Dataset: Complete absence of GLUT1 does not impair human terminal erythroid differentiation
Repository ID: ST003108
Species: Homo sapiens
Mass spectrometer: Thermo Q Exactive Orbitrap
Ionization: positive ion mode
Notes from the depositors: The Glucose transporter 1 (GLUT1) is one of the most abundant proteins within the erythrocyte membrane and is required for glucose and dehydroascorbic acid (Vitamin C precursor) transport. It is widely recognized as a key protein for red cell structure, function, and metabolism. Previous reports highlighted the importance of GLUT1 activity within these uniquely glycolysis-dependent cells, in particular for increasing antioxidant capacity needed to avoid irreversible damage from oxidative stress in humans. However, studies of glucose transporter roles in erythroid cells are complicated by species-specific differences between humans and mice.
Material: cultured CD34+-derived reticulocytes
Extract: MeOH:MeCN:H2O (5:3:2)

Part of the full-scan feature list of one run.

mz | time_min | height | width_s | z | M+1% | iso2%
785.6470 | 2.05 | 4.6e4 | 6 | 1 | 60 | -
288.1566 | 2.05 | 3.7e4 | 1 | - | - | -
191.1064 | 2.05 | 3.5e4 | 5 | - | - | -
150.0371 | 2.05 | 3.4e4 | 1 | - | - | -
411.2372 | 2.05 | 3.2e4 | 2 | - | - | -
724.5232 | 2.05 | 3.2e4 | 8 | - | - | -
322.2583 | 2.05 | 1.8e4 | 2 | - | - | -
734.5681 | 2.05 | 2.5e5 | 10 | 1 | 42 | 17
198.1850 | 2.05 | 2.1e5 | 2 | - | - | -
268.2630 | 2.05 | 2.0e5 | 2 | 1 | 18 | -
731.6047 | 2.05 | 1.9e5 | 6 | 1 | 47 | 12
482.3597 | 2.05 | 1.4e5 | 3 | 1 | 28 | -
811.6660 | 2.05 | 1.2e5 | 10 | 1 | 55 | -
746.6041 | 2.05 | 1.1e5 | 9 | - | - | -
286.3100 | 2.05 | 9.8e4 | 2 | - | - | -
256.2993 | 2.05 | 9.7e4 | 3 | - | - | -
372.3466 | 2.05 | 9.3e4 | 2 | - | - | -
546.3519 | 2.05 | 8.4e4 | 3 | 1 | 30 | -
299.1829 | 2.05 | 7.4e4 | 5 | - | - | -
331.1509 | 2.05 | 6.7e4 | 2 | - | - | -
468.3443 | 2.05 | 6.3e4 | 3 | - | - | -
706.5870 | 2.05 | 5.9e4 | 9 | - | - | -
772.6194 | 2.05 | 5.8e4 | 9 | - | - | -
183.1014 | 2.05 | 3.3e4 | 1 | - | - | -
797.5861 | 2.05 | 3.3e4 | 11 | - | - | -
772.5824 | 2.05 | 2.9e4 | 10 | - | - | -
777.5587 | 2.05 | 2.9e4 | 3 | - | - | -
235.0960 | 2.05 | 2.8e4 | 2 | - | - | -
680.4483 | 2.05 | 2.8e4 | 2 | - | - | -
281.2102 | 2.05 | 2.8e4 | 7 | - | - | -
417.3077 | 2.05 | 2.8e4 | 2 | - | - | -
500.2764 | 2.05 | 2.7e4 | 2 | - | - | -
279.2314 | 2.05 | 2.6e4 | 21 | - | - | -
321.2042 | 2.05 | 2.5e4 | 8 | - | - | -
800.5775 | 2.05 | 2.1e4 | 4 | - | - | -
297.1329 | 2.05 | 1.8e4 | 2 | - | - | -
375.2135 | 2.06 | 2.0e5 | 2 | 1 | 23 | -
370.2582 | 2.06 | 1.8e5 | 2 | - | - | -
223.0962 | 2.06 | 1.2e5 | 2 | - | - | -
241.1066 | 2.06 | 8.6e4 | 2 | - | - | -
706.5371 | 2.06 | 8.2e4 | 10 | 1 | 56 | -
73.0656 | 2.06 | 6.6e4 | 1 | - | - | -
305.1718 | 2.06 | 6.3e4 | 3 | - | - | -
90.9772 | 2.06 | 5.9e4 | 2 | - | - | -
394.2949 | 2.06 | 5.5e4 | 2 | - | - | -
774.5647 | 2.06 | 3.8e4 | 9 | - | - | -
381.3289 | 2.06 | 3.8e4 | 12 | - | - | -
127.1118 | 2.06 | 3.7e4 | 2 | - | - | -
757.6202 | 2.06 | 3.3e4 | 7 | - | - | -
416.2764 | 2.06 | 3.2e4 | 2 | - | - | -
578.2719 | 2.06 | 2.3e4 | 6 | - | - | -
772.5468 | 2.06 | 2.3e4 | 5 | - | - | -
398.3400 | 2.06 | 1.6e4 | 4 | - | - | -
167.1066 | 2.06 | 1.4e4 | 2 | - | - | -
414.3570 | 2.07 | 1.9e5 | 2 | 1 | 24 | -
315.1560 | 2.07 | 1.9e5 | 2 | 1 | 24 | -
284.3307 | 2.07 | 1.8e5 | 2 | 1 | 20 | -
339.1538 | 2.07 | 1.1e5 | 3 | 1 | 18 | -
415.2108 | 2.07 | 9.8e4 | 2 | 1 | 27 | -
310.2006 | 2.07 | 6.8e4 | 2 | - | - | -
235.1326 | 2.07 | 6.0e4 | 2 | - | - | -
297.1693 | 2.07 | 4.3e4 | 3 | - | - | -
375.3364 | 2.07 | 3.7e4 | 2 | - | - | -
436.1483 | 2.07 | 3.5e4 | 2 | - | - | -
399.3575 | 2.07 | 3.3e4 | 2 | - | - | -
349.1978 | 2.07 | 2.9e4 | 2 | - | - | -
771.5704 | 2.07 | 2.3e4 | 6 | - | - | -
801.6756 | 2.07 | 2.1e4 | 2 | - | - | -
276.2319 | 2.07 | 2.1e4 | 2 | - | - | -
331.3102 | 2.07 | 1.9e5 | 2 | 1 | 25 | -
413.0723 | 2.07 | 1.3e5 | 2 | 1 | 38 | 16
437.1929 | 2.07 | 7.5e4 | 2 | - | - | -
327.3364 | 2.07 | 7.4e4 | 3 | 1 | 22 | -
269.1743 | 2.07 | 6.9e4 | 2 | - | - | -
373.0798 | 2.07 | 6.4e4 | 2 | 1 | 29 | -
391.0904 | 2.07 | 5.1e4 | 2 | - | - | -
177.1273 | 2.07 | 2.4e4 | 2 | - | - | -
227.2002 | 2.07 | 2.1e4 | 4 | - | - | -
135.0804 | 2.07 | 2.0e4 | 2 | - | - | -
88.0763 | 2.07 | 1.6e4 | 4 | - | - | -
169.1222 | 2.07 | 1.3e4 | 2 | - | - | -
304.2994 | 2.08 | 2.0e5 | 3 | 1 | 21 | -
172.1694 | 2.08 | 8.7e4 | 2 | - | - | -
823.6565 | 2.08 | 8.4e4 | 3 | 1 | 69 | 26
321.1668 | 2.08 | 7.7e4 | 2 | - | - | -
423.3224 | 2.08 | 6.1e4 | 3 | 1 | 35 | -
440.4092 | 2.08 | 6.1e4 | 2 | - | - | -
271.1877 | 2.08 | 5.2e4 | 3 | - | - | -
161.9870 | 2.08 | 4.9e4 | 2 | - | - | -
379.3679 | 2.08 | 4.1e4 | 2 | - | - | -
464.3494 | 2.08 | 3.2e4 | 3 | - | - | -
289.6733 | 2.08 | 2.1e4 | 2 | - | - | -
333.2032 | 2.08 | 1.7e4 | 7 | - | - | -
163.9903 | 2.08 | 1.1e4 | 2 | - | - | -
358.3674 | 2.09 | 1.8e5 | 2 | 1 | 26 | -
382.2946 | 2.09 | 4.6e4 | 2 | - | - | -
404.2768 | 2.09 | 3.3e4 | 2 | - | - | -
330.2635 | 2.09 | 2.3e4 | 4 | - | - | -
80.9486 | 2.09 | 1.6e4 | 2 | - | - | -
251.1639 | 2.09 | 2.4e5 | 2 | - | - | -
